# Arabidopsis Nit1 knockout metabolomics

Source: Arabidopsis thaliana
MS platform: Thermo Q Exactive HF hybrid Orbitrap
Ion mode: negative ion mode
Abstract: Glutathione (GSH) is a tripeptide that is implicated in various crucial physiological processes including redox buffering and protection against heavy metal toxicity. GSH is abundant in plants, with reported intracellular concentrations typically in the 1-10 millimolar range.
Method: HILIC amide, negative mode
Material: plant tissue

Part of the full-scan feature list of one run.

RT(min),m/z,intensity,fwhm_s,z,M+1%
2.70,231.9435,3.2e5,6,-,-
2.71,131.0340,3.1e5,2,-,-
2.74,396.1053,8.3e5,5,-,-
2.75,61.3983,1.4e6,5,-,-
2.79,61.9827,2.9e6,5,-,-
2.80,62.5835,1.5e6,7,-,-
2.80,61.3996,1.4e6,3,-,-
2.81,175.0241,3.2e6,5,-,-
2.81,415.0493,1.2e6,5,-,-
2.81,324.0577,1.1e6,4,-,-
2.81,336.0578,3.5e5,8,-,-
2.82,425.0692,1.4e6,4,-,-
2.82,116.9274,1.1e6,2,-,-
2.82,159.8859,7.0e5,4,-,-
2.84,62.2500,8.7e5,8,-,-
2.84,61.7255,8.0e5,8,-,-
2.84,337.1299,2.9e5,7,-,-
2.87,197.9059,6.1e5,7,-,-
2.87,217.0350,2.9e5,3,-,-
2.90,450.1990,3.7e6,6,-,-
2.90,385.1145,2.4e6,5,1,27
2.90,112.0273,1.4e6,5,-,-
2.90,112.0297,7.9e5,5,-,-
2.92,62.3970,8.6e5,2,-,-
2.93,61.5806,1.3e6,1,-,-
2.96,61.5903,2.8e5,3,-,-
2.97,62.5876,2.1e6,2,-,-
2.97,61.3948,2.1e6,3,-,-
2.97,248.8938,9.1e5,6,-,-
2.97,245.0304,5.8e5,2,-,-
2.97,110.9746,3.4e5,3,-,-
2.97,451.2022,7.5e5,4,-,-
3.01,250.8919,3.7e5,3,-,-
3.01,269.9068,3.7e6,2,-,-
3.01,61.3956,2.2e6,5,-,-
3.01,62.5871,2.1e6,3,-,-
3.01,263.0161,1.4e6,4,-,-
3.01,116.9274,1.2e6,2,-,-
3.01,162.9130,1.0e6,4,-,-
3.01,197.9060,9.1e5,3,-,-
3.01,188.9035,8.9e5,5,-,-
3.01,282.9026,7.2e5,2,-,-
3.02,582.1838,1.2e6,2,-,-
3.02,265.9124,1.1e6,3,-,-
3.02,115.9196,1.1e6,4,-,-
3.02,362.0737,1.0e6,3,-,-
3.02,61.5791,7.8e5,3,-,-
3.02,286.8970,4.4e5,8,-,-
3.05,450.1864,9.6e5,3,-,-
3.05,195.0518,8.9e5,8,-,-
3.06,276.8681,4.3e5,6,-,-
3.07,62.5871,1.4e6,4,-,-
3.08,61.3965,1.4e6,3,-,-
3.10,61.5800,1.4e6,5,-,-
3.10,200.0198,3.0e5,2,-,-
3.11,62.3976,1.3e6,10,-,-
3.12,61.5810,1.2e6,5,-,-
3.12,212.0748,1.0e6,5,-,-
3.14,247.9476,3.6e6,74,-,-
3.16,282.9026,7.4e5,8,-,-
3.16,276.8681,6.3e5,4,-,-
3.17,240.0362,7.0e5,4,-,-
3.17,464.1780,6.7e5,3,-,-
3.18,211.0245,4.2e6,6,1,8
3.18,103.9190,2.4e6,7,-,-
3.18,61.3985,1.4e6,2,-,-
3.18,203.0194,7.9e5,3,-,-
3.18,470.1310,6.9e5,2,-,-
3.19,175.0242,1.7e6,5,-,-
3.19,197.9060,1.0e6,3,-,-
3.19,61.7249,6.8e5,6,-,-
3.19,162.9130,1.3e6,5,-,-
3.19,173.0085,3.3e5,4,-,-
3.20,167.0343,2.9e5,5,-,-
3.21,415.0495,4.0e5,4,-,-
3.23,269.9067,3.3e6,2,-,-
3.23,116.9274,1.4e6,3,-,-
3.23,159.9184,3.7e5,7,-,-
3.26,61.7256,1.1e6,8,-,-
3.26,62.2499,1.0e6,6,-,-
3.27,244.8969,2.9e5,9,-,-
3.29,212.0045,6.9e5,3,-,-
3.31,195.9098,3.6e5,3,-,-
3.32,334.0108,8.8e5,5,-,-
3.33,416.0840,3.2e6,8,1,22
3.33,450.1994,3.1e6,8,1,22
3.33,242.8993,1.1e6,2,-,-
3.33,230.0127,1.3e6,2,-,-
3.33,115.9195,9.1e5,2,-,-
3.33,182.0453,6.7e5,4,-,-
3.33,239.9160,3.9e5,3,-,-
3.33,199.9015,3.3e5,3,-,-
3.35,62.5865,2.0e6,3,-,-
3.35,62.3973,1.6e6,3,-,-
3.35,61.5804,1.5e6,3,-,-
3.35,195.9004,3.8e5,4,-,-
3.36,385.1144,1.3e6,7,-,-
3.38,61.3973,1.7e6,5,-,-
3.40,450.1153,2.7e6,8,-,-
3.40,239.9161,8.7e5,6,-,-
3.40,112.0275,6.4e5,8,-,-
3.40,62.3875,3.5e5,3,-,-
3.41,61.3949,2.6e6,3,-,-
3.41,62.5869,2.5e6,10,-,-
3.42,388.0892,8.2e5,3,-,-
3.44,149.9122,2.4e6,9,-,-
3.44,265.9123,1.3e6,6,-,-
3.44,451.0710,1.3e6,3,-,-
3.44,282.9027,9.1e5,3,-,-
3.44,115.9196,8.7e5,2,-,-
3.44,248.8938,8.1e5,5,-,-
3.44,182.0453,6.3e5,3,-,-
3.44,60.4754,3.9e5,3,-,-
3.44,244.8969,3.8e5,4,-,-
3.45,269.9068,4.1e6,6,-,-
3.45,61.3959,2.1e6,3,-,-
3.45,223.0359,1.3e6,4,-,-
3.45,280.0465,8.4e5,3,-,-
3.45,199.9015,7.2e5,5,-,-
3.47,159.9183,6.4e5,8,-,-
3.48,397.1468,4.0e5,9,-,-
3.50,62.3980,1.5e6,3,-,-
3.50,61.5803,1.5e6,3,-,-
3.50,257.8943,8.6e5,4,-,-
3.51,103.9190,3.6e6,3,-,-
3.51,124.9830,3.1e6,39,-,-
3.51,116.9275,1.2e6,4,-,-
3.51,115.9196,1.2e6,2,-,-
3.51,244.8969,4.2e5,5,-,-
3.51,133.0132,2.9e5,10,-,-
3.51,163.9110,2.8e5,8,-,-
3.52,303.8871,3.6e6,7,-,-
3.52,197.9060,1.2e6,3,-,-
3.52,265.9124,9.7e5,3,-,-
3.52,276.8681,8.3e5,3,-,-
3.53,162.9391,4.2e6,3,-,-
3.53,61.3960,2.3e6,4,-,-
3.53,193.9103,1.5e6,3,-,-
3.53,162.9130,1.2e6,2,-,-
3.53,60.4745,9.2e5,10,-,-
3.53,464.1779,6.2e5,3,-,-
3.53,245.9025,3.1e5,6,-,-
3.55,305.0704,4.1e6,2,-,-
3.55,281.0705,3.9e6,1,-,-
3.55,238.0721,2.8e6,1,-,-
3.55,234.9170,1.4e6,1,-,-
3.55,127.0027,1.2e6,1,-,-
3.55,200.0197,1.2e6,5,-,-
3.55,289.0204,9.9e5,2,-,-
3.55,60.4753,3.1e5,3,-,-
3.55,100.0028,2.9e6,2,-,-
3.55,91.0025,1.7e6,2,-,-
3.55,247.8925,9.1e5,2,-,-
3.55,134.8937,8.9e5,2,-,-
3.55,182.9259,4.1e5,4,-,-
3.56,263.0161,1.4e6,15,-,-
3.56,249.8491,8.7e5,2,-,-
3.56,221.8744,4.3e5,2,-,-
3.56,224.9086,4.0e5,5,-,-
3.57,224.8268,1.6e6,6,-,-
3.57,251.8461,4.7e5,2,-,-
3.57,136.8907,3.3e5,5,-,-
3.57,222.8297,1.7e6,6,-,-
3.57,134.8937,9.1e5,4,-,-
3.57,212.8844,4.3e5,15,-,-
3.57,207.9183,3.4e5,12,-,-
3.58,385.1145,1.2e6,16,1,18
3.58,168.8863,9.1e5,12,-,-
3.58,132.8668,8.5e5,3,-,-
3.58,226.8239,5.6e5,6,-,-
3.58,207.8365,3.0e5,15,-,-
3.58,170.8834,2.9e5,14,-,-
3.58,205.8394,2.8e5,15,-,-
3.59,385.0897,1.1e6,8,1,17
3.59,221.0453,1.1e6,6,1,11
3.59,115.0026,8.5e5,4,-,-
3.59,248.9220,4.9e5,12,-,-
3.59,218.1032,3.8e5,14,-,-
3.59,297.1195,3.0e5,8,-,-
3.60,322.0936,1.5e6,7,1,17
3.63,115.0026,7.7e5,5,-,-
3.64,122.9747,1.3e6,5,-,-
3.64,201.8017,6.9e5,29,-,-
3.64,203.9969,4.9e5,7,-,-
3.64,605.2400,3.8e5,14,-,-
3.64,193.8151,3.6e5,23,-,-
3.68,146.9650,9.4e5,7,-,-
3.68,146.9377,7.2e5,19,-,-
3.68,99.0076,6.6e5,7,-,-
3.69,129.0183,1.2e6,8,-,-
3.69,433.2088,1.1e6,8,1,21
3.69,125.8721,3.8e5,17,-,-
3.69,213.8890,3.7e5,16,-,-
3.69,417.0876,3.4e5,5,1,15
3.70,106.9797,4.3e5,1,-,-
3.70,389.0652,3.0e5,6,-,-
3.70,191.8546,2.9e5,37,-,-
3.72,399.0938,2.4e6,6,1,18
3.72,91.0025,1.9e6,15,-,-
3.73,192.0331,1.9e6,8,1,7
3.73,100.0029,1.7e6,11,-,-
3.73,122.9747,1.5e6,4,-,-
3.73,280.0466,1.3e6,7,1,17
3.73,128.0092,1.3e6,5,-,-
3.73,132.8668,9.1e5,2,-,-
3.73,161.0811,5.5e5,40,-,-
3.73,191.0345,4.1e5,8,1,13
3.73,439.0968,4.0e5,5,-,-
3.73,304.0225,3.9e5,8,-,-
3.73,224.8687,3.3e5,33,-,-
3.74,115.0026,6.7e5,5,-,-
3.74,152.0345,6.1e5,17,-,-
3.74,159.0291,4.7e5,14,-,-
3.74,209.0664,4.2e5,38,-,-
3.74,163.0604,3.2e5,39,-,-
3.75,461.0775,2.8e5,6,-,-
3.75,115.9196,6.2e5,24,-,-
3.77,72.9918,2.2e6,1,-,-
3.77,100.0029,1.5e6,3,-,-
3.78,132.8668,7.2e5,2,-,-
3.78,171.9462,3.6e5,17,-,-
3.79,128.0092,1.4e6,7,-,-
3.79,129.0183,1.4e6,6,-,-
3.79,405.1407,3.4e5,9,1,18
3.80,108.9755,6.8e5,4,-,-
3.82,493.1758,2.1e6,7,1,27
3.82,344.0991,1.3e6,9,1,15
3.82,299.0082,4.5e5,7,-,-
3.82,509.1705,3.0e5,10,1,23
3.83,431.1928,3.1e6,10,1,24
3.83,115.0026,6.7e5,13,-,-
3.83,236.9509,5.2e5,6,-,-
3.83,73.0282,5.0e5,2,-,-
3.83,191.9579,4.7e5,9,-,-
3.84,118.0215,9.6e5,2,-,-
3.87,119.0224,8.6e5,2,-,-
3.87,122.0237,4.3e5,7,-,-
3.87,91.0025,2.0e6,7,1,3
3.88,132.8668,1.2e6,2,-,-
3.89,309.1195,5.4e5,8,-,-
3.90,100.0029,1.7e6,9,-,-
3.90,122.9747,1.7e6,9,-,-
3.90,421.1641,7.0e5,7,1,24
3.90,155.8648,3.5e5,10,-,-
3.90,235.9186,7.0e5,8,-,-
3.90,233.9344,5.7e5,8,-,-
3.90,153.8677,5.2e5,12,-,-
3.91,277.8612,2.3e6,8,1,6
3.91,309.0468,6.9e5,7,-,-
3.91,281.8553,6.6e5,8,-,-
3.91,206.9150,4.2e5,8,-,-
3.91,243.8813,4.2e5,8,-,-
3.91,503.2144,4.2e5,5,1,36
3.91,257.0281,4.1e5,6,-,-
3.91,464.1779,3.7e5,16,-,-
3.91,273.0020,3.6e5,5,-,-
3.91,318.0470,3.2e5,7,-,-
3.92,216.9441,1.2e6,7,1,7
3.92,241.8843,6.8e5,9,-,-
3.92,288.9656,4.5e5,6,-,-
3.92,201.9965,4.0e5,7,-,-
3.93,72.9919,3.0e6,10,-,-
3.95,72.9919,2.8e6,2,-,-
3.95,117.0221,1.2e6,6,-,-
3.95,189.0763,6.8e5,6,-,-
3.95,117.0259,3.5e5,6,-,-
3.96,116.9937,6.9e5,6,-,-
3.96,213.0169,6.3e5,7,-,-
3.96,394.0995,4.9e5,9,-,-
3.96,116.9967,4.1e5,3,-,-
3.97,146.9650,9.3e5,3,-,-
3.98,118.0216,3.5e6,3,-,-
3.98,177.0398,1.8e6,14,-,-
3.98,377.1096,1.2e6,17,1,17
3.98,240.0362,7.3e5,8,1,4
3.99,167.0455,6.3e5,6,1,5
4.00,101.0233,4.8e5,17,-,-
4.00,149.0447,4.1e5,10,-,-
4.00,243.0641,3.2e5,7,-,-
4.02,89.0232,3.6e6,8,-,-
4.02,100.0029,1.6e6,5,-,-
4.02,129.0183,1.4e6,7,-,-
4.02,146.9650,1.0e6,11,-,-
4.02,144.9225,8.5e5,45,-,-
4.02,101.9326,3.3e5,41,-,-
4.02,171.0292,3.1e5,7,-,-
4.03,135.0653,3.7e5,6,-,-
4.04,181.0712,2.5e6,6,1,8
4.05,116.9274,8.2e5,4,-,-
4.06,347.0989,3.7e6,9,1,17
4.06,147.0654,3.5e6,17,1,6
4.06,100.9325,2.6e6,16,-,-
4.06,322.0935,2.5e6,5,1,19
4.06,257.8194,1.1e6,11,-,-
4.06,255.8224,1.1e6,12,-,-
4.06,231.9317,8.8e5,41,-,-
4.06,364.0891,8.2e5,15,1,14
4.06,335.0735,6.1e5,7,1,14
4.06,385.1145,5.4e5,15,-,-
4.06,186.1130,5.3e5,15,-,-
4.06,173.0448,3.7e5,25,-,-
4.06,259.9313,3.5e5,5,-,-
4.06,501.9664,3.3e5,6,-,-
4.06,352.1042,3.2e5,5,-,-
4.06,110.0236,3.0e5,13,-,-
4.06,102.9476,3.0e5,14,-,-
4.06,187.9413,2.8e5,14,-,-
4.07,190.9279,8.2e5,18,-,-
4.07,226.1083,6.9e5,17,-,-
4.07,272.0780,6.0e5,9,-,-
4.07,259.8165,3.5e5,10,-,-
4.08,112.9845,4.7e5,37,-,-
4.10,116.9274,8.9e5,6,-,-
4.10,385.0896,7.4e5,6,-,-
4.10,450.1624,4.3e5,16,-,-
4.10,308.0547,4.2e5,7,-,-
4.10,350.0373,4.0e5,7,-,-
4.10,119.9459,3.0e5,13,-,-
4.10,358.0705,2.9e5,4,1,24
4.11,187.8605,3.3e6,37,1,4
4.11,146.9377,7.4e5,20,-,-
4.11,96.7822,5.4e5,8,-,-
4.11,179.0705,5.0e5,8,-,-
4.11,141.8671,3.8e5,36,-,-
4.11,458.1530,3.8e5,11,1,21
4.11,103.0025,3.5e5,2,-,-
4.11,331.1303,2.9e5,7,-,-
4.11,431.1565,2.8e5,7,1,26
4.11,96.7842,2.8e5,8,-,-
4.12,111.0076,6.4e5,11,-,-
4.12,71.0126,5.1e5,33,-,-
4.13,103.0025,1.3e6,2,-,-
4.14,133.0496,1.1e6,25,-,-
4.14,253.0390,8.4e5,5,1,18
4.14,140.9853,7.9e5,3,-,-
4.14,424.1468,3.1e5,7,1,18
4.15,417.1408,3.6e6,7,1,19
4.15,89.0233,2.1e6,3,-,-
4.15,357.1196,7.7e5,7,-,-
4.15,85.0283,7.6e5,2,-,-
4.16,112.9868,3.7e6,2,-,-
4.16,351.8616,1.2e6,6,1,10
4.16,189.0763,6.9e5,5,-,-
4.16,101.0232,5.2e5,6,-,-
4.16,115.9196,4.6e5,2,-,-
4.16,355.8557,4.0e5,5,-,-
4.17,100.0028,2.0e6,9,-,-
4.18,160.8412,1.7e6,21,-,-
4.19,162.8383,1.6e6,20,-,-
4.19,353.8587,1.1e6,6,-,-
4.19,315.8848,1.1e6,6,1,7
4.19,164.8353,6.2e5,5,-,-
4.19,287.0412,2.1e6,11,1,14
4.19,140.9853,1.1e6,4,-,-
4.19,136.8621,7.6e5,8,-,-
4.19,211.0280,5.8e5,5,-,-
4.19,297.1193,2.8e5,7,-,-
4.20,100.0028,2.5e6,8,-,-
4.20,132.8668,2.3e6,12,-,-
4.20,91.0025,2.0e6,19,-,-
4.20,292.0314,1.8e6,17,1,14
4.20,134.8640,1.4e6,19,-,-
4.20,325.0780,6.2e5,21,-,-
4.20,175.0605,6.2e5,40,-,-
4.20,243.0510,5.8e5,6,-,-
4.20,309.0467,5.7e5,13,-,-
4.20,281.0518,5.2e5,10,-,-
4.20,281.0703,4.7e5,4,-,-
4.20,581.1888,4.1e5,6,1,47
4.20,254.0303,3.8e5,5,-,-
4.20,353.0884,3.4e5,4,-,-
4.20,253.9404,3.3e5,3,-,-
4.21,226.9320,3.9e5,8,-,-
4.21,61.9779,3.3e5,7,-,-
4.21,124.9870,7.3e5,4,-,-
4.23,213.0781,4.3e5,3,-,-
4.24,91.0025,1.7e6,1,-,-
4.24,351.0575,4.1e5,6,-,-
4.24,469.0818,6.9e5,7,-,-
4.24,230.9976,4.5e5,7,-,-
4.24,305.1147,4.1e5,2,-,-
4.24,229.0548,3.3e5,6,-,-
4.25,101.0232,2.4e6,5,-,-
4.25,223.0458,2.0e6,7,1,6
4.25,385.1509,1.2e6,16,-,-
4.25,140.0092,1.0e6,7,-,-
4.25,309.1020,4.3e5,2,-,-
4.25,377.0536,4.2e5,5,-,-
4.25,839.4993,4.0e5,2,-,-
4.25,297.0988,3.4e5,5,-,-
4.25,289.0204,3.1e5,3,-,-
4.26,83.0126,4.0e6,5,1,3
4.26,117.0182,2.9e6,4,-,-
4.26,147.0290,2.6e6,10,-,-
4.26,100.9325,2.2e6,15,-,-
4.26,115.0025,1.5e6,12,-,-
4.26,89.0232,1.3e6,11,-,-
4.26,87.0075,1.2e6,10,-,-
4.26,116.9274,1.1e6,23,-,-
4.26,63.5035,7.2e5,11,-,-
